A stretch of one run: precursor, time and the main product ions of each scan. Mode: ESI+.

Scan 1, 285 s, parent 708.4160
mz,rel_int
88.113,18
706.162,1
708.416,100

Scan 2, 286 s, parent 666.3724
mz,rel_int
271.209,3
335.173,4
509.180,6
509.199,2
565.232,8
621.308,77
666.367,100

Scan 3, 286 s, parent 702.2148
mz,rel_int
147.064,1
149.044,2
207.031,4
221.083,1
223.063,12
266.999,10
281.050,15
297.082,10
315.091,3
341.017,24
355.070,55
371.102,51
415.031,1
429.086,40
445.119,43
463.130,2
503.106,2
519.143,4
651.144,2
667.179,12
685.187,3
702.214,100

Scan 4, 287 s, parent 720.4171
mz,rel_int
100.112,8
149.023,1
184.072,10
205.086,2
313.146,5
329.157,1
330.172,1
391.289,2
413.258,1
414.263,1
465.334,4
466.345,2
600.352,1
621.298,2
621.323,4
660.285,1
702.551,1
720.414,100

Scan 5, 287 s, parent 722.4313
mz,rel_int
102.128,19
185.076,1
238.175,1
247.230,1
282.278,2
284.327,1
307.272,1
309.273,1
607.576,1
621.346,1
662.307,1
662.463,1
704.511,1
705.481,1
722.429,100

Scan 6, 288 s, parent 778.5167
mz,rel_int
89.059,3
133.084,7
177.109,4
184.067,4
243.123,3
284.329,7
287.148,3
309.278,61
310.280,15
311.285,4
415.253,4
479.186,5
593.534,3
616.171,4
760.571,3
769.752,4
769.999,10
774.011,16
774.260,8
774.289,7
774.504,3
778.518,100

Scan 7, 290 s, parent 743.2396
mz,rel_int
59.062,11
177.114,2
184.073,2
309.290,9
353.075,2
353.205,2
353.235,6
413.264,8
415.271,5
560.473,2
639.187,6
644.420,2
681.075,2
683.182,3
683.241,6
683.259,3
683.307,2
683.409,2
712.264,4
726.441,3
737.484,3
743.248,100

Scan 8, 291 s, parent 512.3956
mz,rel_int
89.061,2
125.059,6
133.086,4
141.054,3
177.112,2
327.201,21
335.330,4
373.346,4
375.327,15
379.360,6
381.339,2
389.344,6
391.356,14
399.327,3
407.351,28
417.337,9
421.367,6
435.348,38
449.362,10
477.360,4
495.370,17
512.402,100

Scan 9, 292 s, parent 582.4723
mz,rel_int
88.078,4
88.114,63
529.309,3
546.717,3
564.447,7
565.407,3
582.467,100

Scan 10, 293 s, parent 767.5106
mz,rel_int
89.062,3
133.084,11
143.118,5
177.107,5
247.242,4
283.174,3
283.287,3
308.291,7
308.311,3
309.280,83
310.286,21
327.194,6
375.198,3
388.287,5
415.246,3
419.219,5
441.355,7
759.248,4
763.002,15
763.253,19
763.496,6
767.514,100

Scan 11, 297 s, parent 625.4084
mz,rel_int
105.071,12
111.040,1
119.047,1
215.104,1
235.139,1
369.179,1
385.287,1
413.263,1
446.378,1
505.356,1
519.342,2
607.494,2
625.407,100

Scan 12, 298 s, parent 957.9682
mz,rel_int
89.060,1
133.086,2
175.096,1
177.110,1
265.166,1
309.191,1
309.279,32
310.273,1
371.230,2
388.255,1
415.244,1
419.216,1
463.262,3
498.210,1
503.312,1
564.447,2
745.978,1
946.618,2
946.950,4
952.291,15
952.625,13
957.968,100

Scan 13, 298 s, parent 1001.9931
mz,rel_int
133.085,3
177.114,1
307.266,1
309.280,21
310.282,2
327.204,1
375.193,1
415.253,2
459.382,1
476.303,2
767.444,1
857.065,1
971.056,2
984.311,1
987.570,1
990.638,4
990.991,5
996.316,16
996.363,3
996.650,9
996.679,3
1001.993,100

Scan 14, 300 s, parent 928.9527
mz,rel_int
133.085,4
177.114,2
265.244,1
309.278,34
310.281,8
327.194,2
371.221,2
432.283,2
441.353,2
485.359,2
507.286,2
635.476,1
840.875,1
868.607,2
870.562,2
884.751,2
917.619,3
923.277,32
923.607,9
923.634,1
925.993,2
928.949,100

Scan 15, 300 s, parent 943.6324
mz,rel_int
133.086,3
177.113,2
199.103,1
283.178,1
287.154,1
309.279,32
310.281,7
327.208,2
353.210,1
419.229,2
507.283,1
740.558,1
821.862,1
881.421,1
883.630,1
932.284,3
937.620,2
937.953,16
938.287,13
938.337,1
940.953,1
943.625,100

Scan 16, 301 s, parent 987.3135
mz,rel_int
133.084,3
177.107,1
309.279,33
310.285,5
327.196,3
353.222,1
371.223,2
415.261,1
432.279,1
459.278,2
507.270,1
551.315,1
679.494,3
872.651,2
927.475,1
927.511,4
975.971,4
978.490,1
981.644,17
981.982,14
983.817,1
987.320,100

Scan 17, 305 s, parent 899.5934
mz,rel_int
133.086,3
177.111,3
265.254,1
309.279,41
310.281,6
327.202,1
459.287,3
503.301,1
795.482,3
798.545,1
837.432,1
839.443,2
839.477,4
839.570,1
868.816,2
888.248,3
888.280,1
893.586,3
893.927,16
894.252,6
897.214,2
899.595,100

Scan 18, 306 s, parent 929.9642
mz,rel_int
133.084,7
177.111,3
283.173,5
309.193,3
309.279,47
310.282,10
327.202,3
371.227,7
388.252,5
415.256,6
459.280,4
652.486,4
696.513,4
696.561,3
740.532,3
859.495,3
867.834,3
918.930,3
923.961,3
924.280,17
924.639,3
929.957,100

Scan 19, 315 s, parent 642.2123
mz,rel_int
207.029,3
221.080,5
223.061,6
237.080,12
266.999,10
281.051,11
297.086,3
309.279,5
313.275,4
341.016,10
355.071,59
371.102,42
400.987,3
413.263,6
429.069,4
429.094,5
429.381,3
445.127,13
577.124,7
593.161,16
625.429,3
642.210,100

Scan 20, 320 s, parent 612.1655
mz,rel_int
190.998,2
207.033,15
223.064,23
265.011,2
267.000,9
281.051,85
297.082,54
299.063,7
355.070,88
371.100,9
373.074,7
414.262,3
457.018,4
499.089,2
549.930,2
552.305,2
595.137,14
612.168,100

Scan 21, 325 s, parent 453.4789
mz,rel_int
88.077,3
88.114,19
102.128,16
171.098,6
187.036,100
239.138,5
354.364,3
417.380,4
435.365,5
435.380,28
436.379,4
453.477,22

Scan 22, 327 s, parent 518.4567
mz,rel_int
88.114,31
100.113,5
127.076,2
252.056,1
363.178,1
364.159,2
364.184,2
419.242,2
420.234,4
421.356,1
431.355,16
438.376,2
476.278,1
476.301,1
476.314,5
500.276,1
500.368,2
518.456,100

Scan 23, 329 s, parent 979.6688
mz,rel_int
133.087,2
177.109,2
307.262,5
309.281,7
310.289,1
469.371,2
588.258,3
588.523,1
589.476,2
613.526,9
727.505,1
802.546,1
917.507,15
917.538,1
919.459,2
919.496,2
919.523,2
948.941,3
949.500,4
970.900,2
971.167,13
979.673,100

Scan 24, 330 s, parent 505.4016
mz,rel_int
59.062,39
88.117,1
114.066,1
115.089,4
385.037,2
392.284,1
505.400,100

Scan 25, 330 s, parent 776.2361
mz,rel_int
147.065,1
149.044,1
207.031,2
221.084,1
223.063,6
266.997,7
281.050,18
297.082,6
341.016,18
355.069,39
371.100,42
389.112,3
415.036,3
429.089,22
445.120,24
503.105,16
519.138,6
593.454,4
717.446,5
725.166,1
741.194,19
776.232,100

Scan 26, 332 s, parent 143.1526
mz,rel_int
58.065,1
59.063,24
60.046,4
69.072,2
82.997,1
83.048,6
83.054,1
84.082,15
101.015,2
101.029,2
101.073,3
101.108,27
102.093,8
125.106,2
143.154,100

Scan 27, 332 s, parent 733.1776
mz,rel_int
89.058,3
133.088,4
184.075,10
185.075,3
186.074,3
247.244,3
265.256,4
309.279,100
310.274,3
310.292,4
327.208,7
353.312,6
371.224,5
419.229,3
463.242,6
547.373,3
727.487,9
727.510,6
727.536,2
727.847,4
727.886,4
733.174,97

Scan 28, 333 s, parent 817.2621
mz,rel_int
59.062,7
184.073,6
309.281,1
413.274,2
432.226,1
490.284,2
491.272,2
693.453,1
715.502,1
728.198,1
730.497,2
730.533,24
752.519,1
758.423,1
758.581,1
759.552,2
759.596,2
776.490,2
799.417,1
799.478,1
804.535,1
817.262,100

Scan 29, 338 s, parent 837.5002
mz,rel_int
165.089,4
184.074,1
429.370,4
430.371,4
447.397,1
569.449,4
577.522,6
652.535,1
654.511,1
693.446,8
752.519,43
778.514,1
779.546,4
793.500,2
793.537,1
820.568,2
837.497,100

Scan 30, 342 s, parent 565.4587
mz,rel_int
59.063,21
159.109,4
177.095,2
191.140,2
370.358,5
429.372,18
466.432,5
489.397,50
489.426,1
505.430,4
547.433,1
547.481,5
550.422,4
565.460,100

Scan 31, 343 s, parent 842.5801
mz,rel_int
59.062,2
184.073,3
309.272,1
475.296,1
516.307,2
518.313,2
659.456,1
659.499,3
670.506,1
755.546,1
755.574,1
782.562,1
783.437,6
783.506,2
783.526,1
784.586,10
824.633,1
832.564,3
842.577,100

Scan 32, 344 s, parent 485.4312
mz,rel_int
59.063,35
468.333,4
485.429,100

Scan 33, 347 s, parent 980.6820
mz,rel_int
133.083,2
177.112,1
219.114,1
309.279,18
415.247,1
419.220,1
529.338,1
614.284,1
763.425,1
972.131,1
972.164,11
980.682,100

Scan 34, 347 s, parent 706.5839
mz,rel_int
124.999,1
184.073,24
185.076,10
186.078,8
187.080,1
688.576,1
703.583,1
706.584,100

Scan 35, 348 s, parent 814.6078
mz,rel_int
184.073,12
631.473,6
755.461,7
756.554,100
814.606,15

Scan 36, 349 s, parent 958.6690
mz,rel_int
133.091,1
184.071,1
265.252,1
309.187,1
309.279,18
371.230,1
441.350,1
476.304,1
564.445,1
703.580,3
722.544,2
725.551,1
725.565,1
726.557,3
727.540,1
763.540,1
876.579,1
940.702,1
950.143,6
950.167,1
955.580,2
958.664,100

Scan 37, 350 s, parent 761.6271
mz,rel_int
184.073,28
703.576,100

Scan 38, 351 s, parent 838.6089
mz,rel_int
184.073,11
780.555,100
838.609,22

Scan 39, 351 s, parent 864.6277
mz,rel_int
184.073,11
806.570,100

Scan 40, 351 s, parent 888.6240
mz,rel_int
184.073,9
627.538,4
628.535,20
803.536,3
828.548,2
830.570,100

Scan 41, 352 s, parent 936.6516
mz,rel_int
184.074,1
283.016,1
309.280,27
331.171,1
353.301,1
375.207,1
566.336,1
769.484,1
778.543,2
802.542,1
804.530,1
804.551,2
806.566,1
808.567,2
854.520,2
854.548,1
876.535,3
878.556,2
892.578,1
928.141,17
933.665,1
936.656,100

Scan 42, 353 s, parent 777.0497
mz,rel_int
184.073,18
542.491,10
645.483,15
666.483,25
725.558,100
730.543,3
756.555,14
768.552,12
769.475,9
777.052,30

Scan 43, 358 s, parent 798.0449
mz,rel_int
184.073,6
583.470,11
584.477,7
608.475,5
621.479,6
624.506,5
645.483,14
646.488,8
707.460,11
708.471,12
731.461,6
732.462,8
745.480,5
766.535,82
767.538,67
769.479,19
770.484,9
778.531,5
788.573,7
790.539,37
791.540,31
798.044,100

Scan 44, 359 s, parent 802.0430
mz,rel_int
184.073,5
502.327,13
503.334,5
504.332,1
599.507,2
600.505,2
618.536,2
619.459,5
619.484,2
661.420,2
661.922,4
742.514,1
743.458,7
744.554,4
751.574,4
766.542,2
767.543,2
780.560,2
790.546,3
798.556,8
799.568,4
802.044,100

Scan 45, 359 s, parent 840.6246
mz,rel_int
184.073,24
657.486,9
781.479,10
782.570,100

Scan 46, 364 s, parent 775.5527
mz,rel_int
184.073,18
370.360,1
385.292,3
592.496,2
616.182,6
717.584,49
756.561,3
775.558,100

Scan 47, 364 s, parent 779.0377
mz,rel_int
124.997,11
133.090,6
146.981,7
184.073,96
185.078,17
186.090,6
307.266,9
595.469,46
645.490,10
692.487,7
728.515,16
729.576,44
732.530,5
732.555,66
732.595,22
733.516,11
733.555,100
734.527,26
734.559,26
734.586,15
751.590,7
755.517,4

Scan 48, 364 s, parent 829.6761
mz,rel_int
146.982,3
624.505,9
645.486,13
646.489,76
769.478,9
770.482,100
771.577,4

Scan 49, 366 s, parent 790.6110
mz,rel_int
184.074,31
369.348,4
649.521,4
732.556,100
757.546,2

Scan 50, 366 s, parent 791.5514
mz,rel_int
184.073,37
185.075,4
645.505,3
695.464,4
732.545,6
733.558,100
754.541,13
758.572,31
759.581,25
782.571,9
783.592,8

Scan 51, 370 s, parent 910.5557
mz,rel_int
184.070,3
633.554,4
645.488,18
769.474,13
782.553,4
782.583,5
807.566,2
808.565,2
809.586,17
823.590,2
828.552,88
910.557,100

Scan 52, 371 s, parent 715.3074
mz,rel_int
89.059,6
184.071,61
309.272,8
445.201,6
477.345,10
573.477,4
574.471,11
574.494,100
574.534,7
600.509,41
680.502,8
698.454,16

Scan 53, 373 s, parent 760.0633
mz,rel_int
86.098,2
125.000,4
184.073,100
185.076,17

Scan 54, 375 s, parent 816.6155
mz,rel_int
184.073,13
758.571,100
816.618,26

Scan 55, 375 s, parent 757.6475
mz,rel_int
184.072,100
185.076,13
478.335,2
496.325,2
502.322,4
579.523,11
616.531,4
756.133,6

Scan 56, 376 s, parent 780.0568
mz,rel_int
184.073,43
185.077,5
597.490,6
721.484,4
758.569,78
759.573,100
760.576,46

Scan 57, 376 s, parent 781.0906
mz,rel_int
146.981,13
184.074,33
185.075,4
478.323,4
575.505,29
580.539,4
597.485,89
598.488,15
721.479,100
722.486,23
758.570,31
759.578,29
760.575,32
761.582,23
762.578,4
778.058,4

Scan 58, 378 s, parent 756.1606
mz,rel_int
184.074,100
185.079,5
754.550,6

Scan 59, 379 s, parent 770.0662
mz,rel_int
184.073,27
502.325,4
503.329,2
575.503,5
579.535,2
580.541,21
597.488,13
598.490,9
721.476,12
722.484,12
758.566,100
759.573,96
770.059,33

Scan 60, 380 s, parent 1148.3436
mz,rel_int
184.072,5
597.485,4
721.485,8
758.573,80
759.570,5
780.553,100
781.542,3
781.574,2
1148.342,64

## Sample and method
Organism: Rattus norvegicus
Sample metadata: material: plasma; method: RP LC-QTOF
Data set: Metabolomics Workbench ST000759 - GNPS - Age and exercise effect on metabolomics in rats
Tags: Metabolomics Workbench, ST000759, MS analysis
